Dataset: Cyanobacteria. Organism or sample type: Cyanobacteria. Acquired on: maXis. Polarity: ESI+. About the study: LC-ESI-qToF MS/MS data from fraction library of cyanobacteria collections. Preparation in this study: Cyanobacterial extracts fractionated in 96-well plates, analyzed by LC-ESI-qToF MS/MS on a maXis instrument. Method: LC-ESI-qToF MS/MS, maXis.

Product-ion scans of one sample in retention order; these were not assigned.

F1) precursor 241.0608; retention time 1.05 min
162.911 6
162.972 100
163.081 7
170.955 7
177.164 6
180.983 34
198.995 12
209.106 8
221.948 6
223.140 7

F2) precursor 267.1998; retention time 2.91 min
130.057 26
143.081 31
196.046 32
199.005 29
205.128 29
209.083 33
227.034 33
233.114 30
251.128 28
265.151 100

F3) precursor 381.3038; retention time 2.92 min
125.982 5
156.136 33
157.137 9
183.148 100
184.150 21
196.099 6
205.128 10
247.095 6
293.192 8
329.136 5

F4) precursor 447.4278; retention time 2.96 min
136.985 73
145.107 78
147.101 73
171.079 80
189.098 100
195.114 78
233.107 77
352.232 89
368.065 77
373.164 87

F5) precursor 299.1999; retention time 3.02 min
123.087 50
158.077 42
162.977 47
172.114 47
208.118 45
220.929 48
225.075 72
258.273 42
261.182 44
297.169 100

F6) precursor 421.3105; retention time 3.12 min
151.036 24
191.067 47
192.071 22
263.089 57
271.090 25
277.100 22
317.136 47
375.143 42
387.175 100
388.184 19

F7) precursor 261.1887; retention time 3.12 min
105.036 51
139.070 84
159.124 56
163.042 51
193.128 51
196.102 55
197.053 49
223.171 100
236.124 58
259.114 47

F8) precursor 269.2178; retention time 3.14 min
107.087 68
109.100 77
125.095 57
135.115 81
145.099 92
163.113 100
210.149 56
215.186 71
251.199 73
254.173 58

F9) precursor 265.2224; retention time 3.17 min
109.064 100
147.122 60
157.102 60
178.069 63
181.021 64
206.081 66
217.125 77
228.147 64
245.152 94
263.128 82

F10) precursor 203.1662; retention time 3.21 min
119.047 31
126.055 32
139.046 34
143.052 35
159.967 53
162.041 31
178.118 100
181.073 37
187.010 31
187.099 37

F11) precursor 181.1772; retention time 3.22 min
101.003 41
105.073 36
107.085 71
109.100 36
121.069 28
121.100 36
135.115 79
136.119 28
137.133 26
163.111 100

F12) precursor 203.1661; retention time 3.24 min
112.019 78
119.053 72
145.101 78
147.116 75
159.082 74
160.989 84
163.977 84
169.038 83
174.056 72
178.118 100

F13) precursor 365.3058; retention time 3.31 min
105.069 12
165.053 25
204.120 13
205.085 46
207.097 100
208.102 18
245.116 15
261.144 20
317.138 28
329.172 24

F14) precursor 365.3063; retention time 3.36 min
135.043 10
165.052 10
205.083 19
207.099 100
208.101 20
245.113 9
261.145 46
319.153 20
320.152 7
331.187 15

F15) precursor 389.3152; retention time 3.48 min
191.067 100
199.071 16
205.082 15
206.086 18
231.097 53
232.096 33
245.113 68
285.146 39
343.152 42
344.155 18

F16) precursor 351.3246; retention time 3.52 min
151.108 45
166.096 61
179.144 64
191.104 55
218.175 59
222.122 62
251.202 55
263.125 51
316.193 46
349.185 100

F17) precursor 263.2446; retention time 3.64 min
97.988 23
159.193 27
186.959 22
189.131 26
199.109 27
203.110 22
220.113 26
260.233 27
261.129 100
261.238 24

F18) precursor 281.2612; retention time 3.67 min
121.061 100
122.065 9
166.096 45
181.083 11
195.098 7
205.160 12
207.100 11
221.110 11
263.162 11
264.170 13

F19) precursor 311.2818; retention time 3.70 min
121.060 15
135.085 11
207.098 100
208.102 16
263.163 18
275.198 17
281.169 10
291.233 12
309.200 14
309.248 10

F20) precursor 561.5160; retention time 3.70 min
145.021 7
163.151 6
188.076 7
217.076 8
229.079 21
285.146 13
301.135 8
303.153 100
304.159 25
353.205 6

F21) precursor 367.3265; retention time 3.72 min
193.084 8
207.098 100
208.103 18
221.113 47
222.115 11
267.117 9
279.119 12
317.201 7
333.202 43
334.209 9

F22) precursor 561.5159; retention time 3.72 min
155.104 10
217.083 8
229.079 27
230.078 9
285.143 17
301.139 7
303.153 100
304.155 28
305.130 9
305.159 14

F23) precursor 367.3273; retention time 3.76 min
181.082 14
195.093 17
205.119 18
207.097 100
208.102 17
221.111 40
333.199 32
334.205 18
365.188 10
365.234 13

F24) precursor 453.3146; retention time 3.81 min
123.114 44
189.052 45
229.156 44
239.159 100
269.156 49
326.857 47
341.079 46
351.136 56
375.133 48
393.068 46

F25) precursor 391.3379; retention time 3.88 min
118.037 15
190.058 11
191.067 100
235.133 16
245.116 16
247.129 18
285.110 16
303.118 31
357.205 11
389.280 14

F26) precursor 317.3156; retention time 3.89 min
129.071 9
131.082 13
137.067 8
145.101 13
162.973 9
173.096 8
197.050 8
239.162 100
256.141 8
315.227 28

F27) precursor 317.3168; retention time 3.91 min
129.988 6
157.103 6
167.071 5
184.105 6
197.127 5
239.161 100
240.164 20
247.075 6
299.211 6
315.224 32

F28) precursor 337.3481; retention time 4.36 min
151.112 70
233.157 66
258.276 97
282.207 80
299.089 72
302.229 65
303.220 72
315.072 65
335.155 68
335.212 100

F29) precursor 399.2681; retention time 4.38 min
279.091 22
306.075 22
308.092 18
324.132 19
335.082 25
338.101 17
339.111 20
340.119 36
367.105 100
368.111 21

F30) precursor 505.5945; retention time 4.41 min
109.099 62
159.119 67
163.153 67
216.183 66
217.199 72
251.201 100
293.247 77
300.250 69
363.318 97
487.422 93

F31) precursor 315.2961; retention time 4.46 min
131.960 87
132.905 91
133.084 100
159.142 89
206.098 85
217.188 92
261.222 92
279.240 96
290.199 89
295.320 89

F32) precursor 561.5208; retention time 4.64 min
159.002 21
227.085 10
248.106 8
285.143 9
301.135 9
303.153 100
304.155 12
335.190 9
519.483 10
559.312 10

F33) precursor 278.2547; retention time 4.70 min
130.968 18
137.019 100
163.111 18
178.033 25
195.075 19
207.149 19
235.145 18
261.223 19
263.163 28
269.992 18

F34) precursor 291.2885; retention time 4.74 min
133.973 33
135.115 35
142.129 57
160.132 100
161.150 34
219.172 35
245.795 35
249.179 38
289.133 83
289.167 34

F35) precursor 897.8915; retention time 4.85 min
211.063 86
229.073 61
247.084 41
307.158 76
325.168 68
331.183 52
343.180 96
383.171 35
479.265 42
611.381 100

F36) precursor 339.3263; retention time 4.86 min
149.092 14
150.097 3
195.102 3
207.098 100
208.102 10
213.110 7
263.159 5
291.192 29
292.198 4
293.203 3

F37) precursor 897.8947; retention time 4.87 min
211.062 56
229.073 53
307.157 50
325.168 92
331.183 29
343.178 28
383.173 33
479.267 26
611.382 100
612.386 33

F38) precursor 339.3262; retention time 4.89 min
149.093 11
207.099 100
208.100 16
213.107 8
229.075 5
258.058 4
263.159 6
264.167 4
291.191 28
292.195 5

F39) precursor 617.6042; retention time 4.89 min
103.984 7
131.006 4
145.021 5
188.077 5
217.080 6
313.174 11
314.174 5
331.184 100
332.187 30
348.152 4

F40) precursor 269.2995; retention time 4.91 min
95.084 12
109.101 10
139.109 16
141.127 17
155.106 100
181.121 10
223.205 46
224.209 18
251.200 49
252.206 10

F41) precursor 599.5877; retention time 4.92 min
149.093 15
150.096 8
195.097 10
291.190 6
309.203 97
310.206 100
311.209 27
313.175 43
314.176 11
315.180 7

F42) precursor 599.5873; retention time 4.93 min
149.092 13
207.098 39
208.104 21
235.130 11
309.202 93
310.207 97
311.209 37
313.173 100
314.177 16
331.183 10

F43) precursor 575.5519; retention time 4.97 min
177.184 2
207.098 5
208.115 2
230.124 1
291.192 100
292.195 17
293.199 2
293.249 2
309.202 12
326.171 2

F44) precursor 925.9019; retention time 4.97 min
229.081 23
313.173 31
331.185 21
353.167 17
639.381 45
640.383 27
641.382 23
922.014 100
923.009 34
924.016 12

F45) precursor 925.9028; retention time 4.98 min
217.080 17
229.082 20
313.172 28
331.185 36
332.192 10
353.166 19
639.380 56
640.387 45
922.010 100
923.010 35

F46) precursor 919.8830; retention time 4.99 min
229.077 19
331.187 17
347.149 21
405.157 22
501.249 25
502.244 38
633.369 70
634.367 39
639.378 100
789.995 38

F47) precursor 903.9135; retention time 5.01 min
217.081 9
229.079 44
313.173 34
314.176 11
325.168 4
331.185 100
332.187 29
617.399 57
618.402 21
621.368 4

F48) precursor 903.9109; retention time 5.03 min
217.081 24
229.081 37
230.084 8
307.156 8
313.174 32
331.185 100
332.188 21
617.399 52
618.401 19
619.397 9

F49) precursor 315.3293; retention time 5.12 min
139.071 70
147.092 100
170.024 67
236.063 77
255.135 79
258.282 72
275.044 97
291.082 65
291.962 67
295.232 79

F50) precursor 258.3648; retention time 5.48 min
94.089 88
142.089 64
175.042 67
178.992 66
196.969 74
229.255 72
231.932 66
234.948 95
242.037 72
256.257 100

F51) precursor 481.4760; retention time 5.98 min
149.092 21
207.098 100
208.102 15
217.082 10
291.193 42
292.197 16
309.203 25
310.220 20
325.241 11
411.725 12

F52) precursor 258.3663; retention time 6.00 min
103.074 7
113.131 8
155.816 9
189.010 7
198.188 8
211.058 7
216.086 7
221.227 9
256.264 14
256.298 100

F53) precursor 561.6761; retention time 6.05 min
95.085 52
135.120 100
209.156 73
278.289 78
279.229 57
307.269 66
315.230 63
341.178 56
431.389 55
543.462 63

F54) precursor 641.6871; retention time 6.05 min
111.036 8
158.961 8
287.141 9
321.242 7
343.218 100
344.222 19
441.174 8
528.365 8
606.369 8
639.406 17

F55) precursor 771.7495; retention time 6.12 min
330.258 61
353.164 67
361.193 63
430.904 100
446.548 96
473.194 60
495.107 64
516.792 65
695.361 64
740.840 71

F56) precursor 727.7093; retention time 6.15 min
189.081 60
253.144 54
258.148 55
262.928 50
356.910 52
368.884 52
381.194 51
393.150 54
463.254 100
725.307 51

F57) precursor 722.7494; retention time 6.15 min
133.084 59
209.116 54
247.202 100
257.142 48
301.135 52
338.141 49
417.850 55
449.117 48
605.335 53
705.483 64

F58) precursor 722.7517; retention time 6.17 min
177.105 100
226.948 81
273.223 89
330.877 83
332.881 96
392.132 85
546.023 83
579.334 81
653.710 85
663.156 89

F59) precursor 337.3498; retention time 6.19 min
149.092 100
151.090 12
177.125 24
194.126 27
209.113 28
222.155 11
223.126 18
263.167 11
319.225 24
335.123 10

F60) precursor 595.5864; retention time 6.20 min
179.084 71
191.138 59
217.072 70
230.115 100
317.127 71
399.006 64
459.205 71
513.201 58
523.303 58
528.954 74

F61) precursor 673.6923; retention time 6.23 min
218.129 8
245.111 15
254.107 7
341.203 34
355.216 7
359.215 100
360.218 29
363.010 7
381.118 7
518.807 7

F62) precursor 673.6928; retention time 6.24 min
131.010 11
145.022 6
159.034 8
243.100 6
245.114 16
341.206 17
358.920 7
359.216 100
360.218 26
540.291 6

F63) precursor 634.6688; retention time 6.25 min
133.086 74
165.092 78
317.113 73
319.221 100
337.234 85
359.218 95
449.180 76
517.258 65
571.383 74
617.423 60

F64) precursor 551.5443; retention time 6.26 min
169.989 88
199.026 90
236.174 96
255.066 96
257.838 96
271.076 88
275.115 90
429.099 100
466.253 90
507.313 92

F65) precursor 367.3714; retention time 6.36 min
177.125 18
207.099 100
208.102 15
213.108 2
229.077 3
319.225 24
320.231 7
321.239 3
335.183 2
337.231 3

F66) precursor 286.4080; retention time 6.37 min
137.092 62
137.127 57
144.101 57
150.132 52
155.100 55
194.038 61
249.214 52
267.240 70
268.298 67
284.294 100

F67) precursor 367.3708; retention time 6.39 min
103.033 4
136.089 4
165.057 4
177.122 7
204.233 4
207.099 100
208.102 13
213.108 8
319.224 20
321.247 5

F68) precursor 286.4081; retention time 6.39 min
55.023 63
133.058 68
144.101 65
169.046 72
173.119 76
203.001 77
247.180 68
248.141 63
256.973 62
269.309 100

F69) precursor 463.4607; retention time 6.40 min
188.064 100
212.122 56
221.060 57
279.049 52
337.165 57
337.230 51
353.197 50
377.263 54
420.167 52
446.485 55

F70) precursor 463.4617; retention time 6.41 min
47.991 90
107.084 90
129.987 85
201.964 82
206.151 87
306.184 78
337.157 88
390.216 81
447.339 93
461.282 100

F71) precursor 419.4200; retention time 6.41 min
70.056 70
135.118 67
137.127 83
191.036 84
201.162 70
223.927 100
262.151 75
268.872 91
279.215 68
403.345 94

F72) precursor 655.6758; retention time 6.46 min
207.098 59
208.102 22
209.104 9
319.228 4
337.234 100
338.238 75
339.241 20
341.204 24
342.207 6
359.216 5

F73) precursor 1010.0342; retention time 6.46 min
217.080 22
229.081 34
341.205 51
359.217 28
381.192 22
382.203 15
565.302 15
695.441 100
696.445 41
697.458 13

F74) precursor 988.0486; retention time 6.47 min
217.080 17
229.080 32
230.082 6
341.205 31
342.210 5
359.216 100
360.220 18
673.464 51
674.464 20
675.471 5

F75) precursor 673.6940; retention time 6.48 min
217.081 14
229.080 51
230.082 10
337.239 3
341.204 14
359.217 100
359.288 3
360.220 19
375.243 4
376.249 4

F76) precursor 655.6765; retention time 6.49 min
207.099 53
208.101 32
209.104 7
319.225 6
337.234 100
338.238 87
339.240 18
341.205 35
342.211 8
359.218 6

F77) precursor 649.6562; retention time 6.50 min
207.098 48
208.103 7
319.224 8
335.188 6
337.234 100
338.238 19
339.238 4
353.196 5
371.213 3
631.427 2

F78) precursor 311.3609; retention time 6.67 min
141.098 24
207.133 17
239.150 23
245.104 17
247.972 17
255.088 17
257.149 27
283.163 19
293.244 26
309.241 100

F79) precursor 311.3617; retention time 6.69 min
133.100 64
174.904 54
201.086 60
224.040 55
239.008 65
251.213 57
269.186 54
293.239 55
309.130 83
309.241 100

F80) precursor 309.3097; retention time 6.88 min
143.083 26
149.155 26
181.087 34
221.153 100
247.918 32
256.039 25
267.227 26
278.142 25
284.171 29
307.261 25

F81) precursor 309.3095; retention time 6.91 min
111.042 38
112.121 30
165.050 35
218.120 30
221.152 100
222.152 50
234.851 34
239.165 31
267.193 64
307.275 32

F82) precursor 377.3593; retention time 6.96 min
145.104 25
155.108 25
209.116 27
287.870 25
309.208 31
313.206 29
342.296 27
359.840 28
375.117 26
375.247 100

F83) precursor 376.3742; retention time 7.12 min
133.086 100
150.091 94
158.016 73
182.122 73
192.994 90
226.945 92
318.073 88
331.913 73
357.300 79
374.219 83

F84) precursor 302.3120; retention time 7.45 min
145.944 53
190.080 100
190.890 49
215.103 71
231.124 51
257.832 71
261.098 53
279.910 65
285.178 61
300.280 53

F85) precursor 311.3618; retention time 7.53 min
132.089 48
141.126 59
207.104 61
232.885 50
244.973 48
251.232 52
277.867 47
309.125 82
309.202 100
309.270 63

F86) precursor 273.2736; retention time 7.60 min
109.101 10
111.122 10
128.950 11
143.896 13
213.211 10
222.093 10
229.213 22
230.218 100
231.221 10
271.113 12

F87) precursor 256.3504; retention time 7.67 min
102.088 90
110.105 97
168.048 95
195.173 97
195.910 90
224.123 100

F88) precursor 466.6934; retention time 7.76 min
176.019 90
243.285 88
291.161 90
318.046 86
318.813 94
367.255 100
381.329 86
463.283 86
463.831 94
464.779 90

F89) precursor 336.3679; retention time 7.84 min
90.987 14
119.086 15
129.985 14
194.080 25
195.087 15
224.128 100
224.914 14
225.128 18
239.199 14
292.933 16

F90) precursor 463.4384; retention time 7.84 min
149.045 71
226.942 78
235.099 73
242.280 100
415.248 86
423.205 71
451.220 94
461.246 80

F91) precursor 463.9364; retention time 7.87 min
151.117 98
303.912 98
351.879 98
362.833 87
380.882 79
418.946 83
424.085 83
431.787 100
434.827 77
436.285 81

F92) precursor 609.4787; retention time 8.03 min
475.213 71
486.199 72
497.237 77
500.216 75
503.246 88
518.234 76
522.245 75
559.229 98
578.243 94
591.261 100

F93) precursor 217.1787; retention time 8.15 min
127.038 72
135.121 100
146.093 67
149.057 93
174.120 72
176.968 69
180.142 71
215.091 48
215.121 60

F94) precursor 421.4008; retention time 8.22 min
138.908 44
177.110 51
209.101 60
287.191 97
333.160 54
383.173 62
401.191 56
419.157 56
419.276 100
419.767 50

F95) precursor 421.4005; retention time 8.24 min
153.051 100
216.923 57
221.080 51
287.269 54
291.204 57
347.855 52
365.178 51
419.152 57
419.265 88
419.749 55

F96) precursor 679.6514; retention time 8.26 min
226.954 62
274.197 63
392.893 56
406.959 64
421.250 100
432.911 60
539.865 65
565.877 55
646.212 64
675.506 63

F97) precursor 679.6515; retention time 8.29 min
107.964 84
158.963 94
308.672 100
335.099 75
336.930 100
453.254 80
533.273 80
633.417 96
654.111 80
657.189 100

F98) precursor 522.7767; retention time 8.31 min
135.003 100
305.210 92
360.232 85
387.045 96
456.054 79
475.325 79
490.300 77
497.003 77
519.313 83
520.326 96

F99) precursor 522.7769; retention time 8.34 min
140.974 57
173.019 77
178.990 56
238.070 76
270.310 100
300.107 54
336.043 61
458.266 54
485.307 67
503.313 65

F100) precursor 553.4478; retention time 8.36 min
173.076 20
194.931 26
242.973 21
320.665 27
414.921 21
420.185 27
485.294 21
486.895 27
515.768 21
551.357 100

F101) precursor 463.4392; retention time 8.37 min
173.118 94
209.242 98
210.124 100
233.194 75
242.279 88
307.672 88
330.915 88
379.243 75
395.222 75
421.489 83

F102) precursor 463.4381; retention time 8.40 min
158.962 81
214.251 79
217.100 100
241.190 83
278.984 89
332.807 92
405.041 85
424.177 81
429.769 87
461.252 77

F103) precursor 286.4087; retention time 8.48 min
97.103 45
148.004 39
151.099 46
155.182 36
158.113 41
208.253 48
220.930 51
263.921 42
268.305 58
284.295 100

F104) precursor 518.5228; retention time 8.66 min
157.081 55
184.886 44
226.945 44
271.071 54
429.290 45
442.350 59
444.365 47
509.912 57
515.401 51
516.400 100

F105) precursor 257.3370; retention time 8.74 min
103.075 48
117.089 76
131.104 62
135.120 86
149.133 100
159.134 82
167.142 72
187.166 64
201.184 71
219.116 49

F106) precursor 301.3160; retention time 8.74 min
140.155 39
171.006 27
181.035 30
190.879 26
223.129 30
224.125 26
239.248 35
258.250 100
275.248 31
277.269 26

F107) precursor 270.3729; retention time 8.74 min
123.128 69
124.028 87
159.115 67
171.056 64
198.074 77
200.978 61
204.904 100
210.227 66
236.176 84
253.123 64

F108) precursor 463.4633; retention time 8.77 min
97.060 57
168.063 67
242.283 100
293.193 53
294.735 53
299.069 63
314.201 53
460.517 52
461.332 70
461.388 56

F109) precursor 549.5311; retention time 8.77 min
139.064 41
161.058 59
292.260 72
295.192 67
313.205 100
313.348 40
331.212 62
377.197 40
404.340 42
422.844 51

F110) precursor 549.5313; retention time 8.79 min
133.061 37
207.063 52
225.076 41
295.192 100
313.208 53
331.210 46
371.110 49
377.189 43
424.849 45
530.224 37

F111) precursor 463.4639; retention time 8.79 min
138.141 55
149.129 58
171.087 68
242.285 100
258.089 52
276.719 61
393.205 73
401.261 69
443.347 56
461.320 67

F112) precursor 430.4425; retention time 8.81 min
103.043 25
132.982 23
211.762 24
226.952 100
318.171 24
319.166 26
406.893 29
407.174 28
409.201 26
415.246 41

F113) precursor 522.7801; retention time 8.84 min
220.937 82
270.321 97
287.841 74
345.904 88
458.112 100
459.305 80
461.158 79
481.115 79
487.294 74
509.999 74

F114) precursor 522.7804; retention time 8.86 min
146.095 66
196.074 57
214.072 52
256.124 52
270.314 75
455.266 53
503.320 55
519.313 72
520.321 53
520.578 100

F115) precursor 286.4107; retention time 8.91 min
98.102 10
117.094 11
133.083 9
146.118 12
183.072 12
265.932 11
269.334 10
270.187 10
274.706 9
284.294 100

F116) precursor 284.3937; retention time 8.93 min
133.103 91
154.132 81
163.917 70
184.132 84
191.175 72
200.980 69
226.892 84
239.142 77
253.937 100
268.293 75

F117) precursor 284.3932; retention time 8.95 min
141.956 72
144.079 91
146.119 69
160.040 76
194.983 100
207.171 69
233.069 78
241.112 62
249.257 83
257.093 62

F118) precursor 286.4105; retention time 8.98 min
61.931 5
116.986 7
142.129 6
143.085 7
163.971 6
176.856 6
186.185 9
227.060 6
268.296 7
284.295 100
